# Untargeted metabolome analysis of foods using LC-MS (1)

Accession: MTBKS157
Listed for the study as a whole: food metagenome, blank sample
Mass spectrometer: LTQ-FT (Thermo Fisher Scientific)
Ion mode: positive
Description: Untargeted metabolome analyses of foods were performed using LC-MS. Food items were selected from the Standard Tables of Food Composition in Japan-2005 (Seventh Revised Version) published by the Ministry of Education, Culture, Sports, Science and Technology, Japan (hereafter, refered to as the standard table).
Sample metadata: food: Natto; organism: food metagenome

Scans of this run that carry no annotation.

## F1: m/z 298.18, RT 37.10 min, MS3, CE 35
mass	280.1264	270.0973	229.1934	227.1134	201.0861	182.9772	168.9801	141.0351	101.8893
abundance	90	27	4	17	17	10	100	23	3

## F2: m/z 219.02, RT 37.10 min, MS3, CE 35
mass	190.9898
abundance	100

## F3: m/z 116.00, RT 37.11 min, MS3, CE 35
mass	69.9103
abundance	100

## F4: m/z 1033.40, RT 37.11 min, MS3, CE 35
mass	1016.5411	1015.5815	916.4305	898.4010	888.3597	880.6523	871.4694	755.7157	512.4713	407.3862
abundance	27	49	100	45	12	15	17	14	22	15

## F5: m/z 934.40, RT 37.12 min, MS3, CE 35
mass	917.3364	916.4590	890.5230	833.3405	815.2967	787.4996	637.0773	607.4847	589.4577	576.3423
abundance	33	100	60	28	16	14	11	12	10	19

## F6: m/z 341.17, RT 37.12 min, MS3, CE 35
mass	324.1678	323.3327	296.0644	270.2964	242.0979	214.2911	213.0400	185.1864	115.6510	100.7630
abundance	6	5	4	25	36	11	100	30	5	5

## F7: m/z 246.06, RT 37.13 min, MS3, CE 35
mass	229.1562	228.1228
abundance	88	100

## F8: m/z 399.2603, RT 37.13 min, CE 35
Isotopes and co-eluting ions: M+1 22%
mass	389.7421	386.9913	381.3030	369.8391	305.8979	282.2015	239.1427	233.2277	215.1329	211.0594
abundance	4	5	8	4	6	8	4	3	100	9

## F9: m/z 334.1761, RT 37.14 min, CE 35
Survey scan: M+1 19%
mass	325.0156	316.2220	315.3430	263.1706	245.1802	221.0970	219.0402	191.0934	169.0129	115.9420
abundance	12	16	6	14	10	14	100	16	26	90

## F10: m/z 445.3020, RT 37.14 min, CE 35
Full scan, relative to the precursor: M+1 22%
mass	427.2986	426.2016	326.0852	313.1229	297.1146	281.1707	260.1741	227.0737	219.1185	201.1418
abundance	50	7	100	13	10	15	6	38	47	7

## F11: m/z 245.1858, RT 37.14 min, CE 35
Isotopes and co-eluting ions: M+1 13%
mass	227.0352	217.0741	199.1527	132.0226	85.8834
abundance	44	6	43	16	100

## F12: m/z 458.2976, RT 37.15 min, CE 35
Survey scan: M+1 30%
mass	441.3018	440.1329	341.1637	277.1280	249.1575	246.1691	242.1053	229.1588	228.1249	213.0422
abundance	5	48	100	92	14	63	8	28	31	8

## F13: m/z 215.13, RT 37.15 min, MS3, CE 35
mass	197.1111	169.1375	115.9409	69.8850
abundance	13	72	7	100

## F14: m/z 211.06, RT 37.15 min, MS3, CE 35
mass	184.3223	183.0729
abundance	40	100

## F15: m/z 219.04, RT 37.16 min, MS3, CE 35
mass	191.0434
abundance	100

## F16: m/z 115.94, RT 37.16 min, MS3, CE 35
mass	69.9376	58.5556
abundance	100	18

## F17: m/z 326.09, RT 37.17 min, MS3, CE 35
mass	281.1865	227.1016
abundance	43	100

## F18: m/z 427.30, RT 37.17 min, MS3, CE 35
mass	409.2638	399.5601	342.1886	328.1938	326.2358	314.3767	281.3118	267.1293	226.9828	201.1277
abundance	39	28	8	8	35	23	13	9	52	100

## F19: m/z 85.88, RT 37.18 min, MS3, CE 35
mass	69.1164
abundance	100

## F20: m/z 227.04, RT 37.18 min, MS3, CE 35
mass	199.1190	166.3110
abundance	100	4

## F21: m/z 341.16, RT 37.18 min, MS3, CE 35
mass	324.3680	323.3645	313.1420	299.0882	296.4062	295.7772	270.0854	242.1361	213.0578	184.9512
abundance	8	8	11	5	7	5	13	24	100	26

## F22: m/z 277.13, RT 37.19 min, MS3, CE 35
mass	259.9012	249.1166	120.0169
abundance	4	100	10

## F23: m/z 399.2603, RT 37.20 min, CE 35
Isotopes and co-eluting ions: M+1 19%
mass	215.1241
abundance	100

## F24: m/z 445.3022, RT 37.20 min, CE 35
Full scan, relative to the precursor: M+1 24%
mass	427.2916	326.0825	313.3374	297.2515	281.1652	227.0448	219.0592	201.0469	199.1717
abundance	42	100	3	4	12	36	43	6	5

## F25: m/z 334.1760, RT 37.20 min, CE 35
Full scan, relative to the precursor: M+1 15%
mass	325.2426	316.0937	263.1143	245.1210	221.1748	218.9736	203.1739	191.0238	168.8925	116.0083
abundance	5	5	14	4	9	100	3	6	5	74

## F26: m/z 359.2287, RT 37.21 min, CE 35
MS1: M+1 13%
mass	342.2491	341.1981	314.1494	313.0958	244.1094	228.0975	227.2560	203.0801	189.0709	116.0096
abundance	100	73	14	20	64	54	13	71	14	11

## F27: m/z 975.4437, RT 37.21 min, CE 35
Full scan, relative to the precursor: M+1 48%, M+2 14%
mass	860.3494	843.4766	842.4775	825.3313	733.4938	697.3397	680.3022	568.3108	551.4133
abundance	100	38	13	4	4	9	13	4	4

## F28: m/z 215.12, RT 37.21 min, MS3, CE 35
mass	197.1138	169.0686	117.8835	69.9671
abundance	31	100	5	95

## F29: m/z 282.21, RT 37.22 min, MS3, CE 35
mass	211.1400
abundance	100

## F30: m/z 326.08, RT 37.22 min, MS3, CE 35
mass	281.1588	227.0575
abundance	48	100
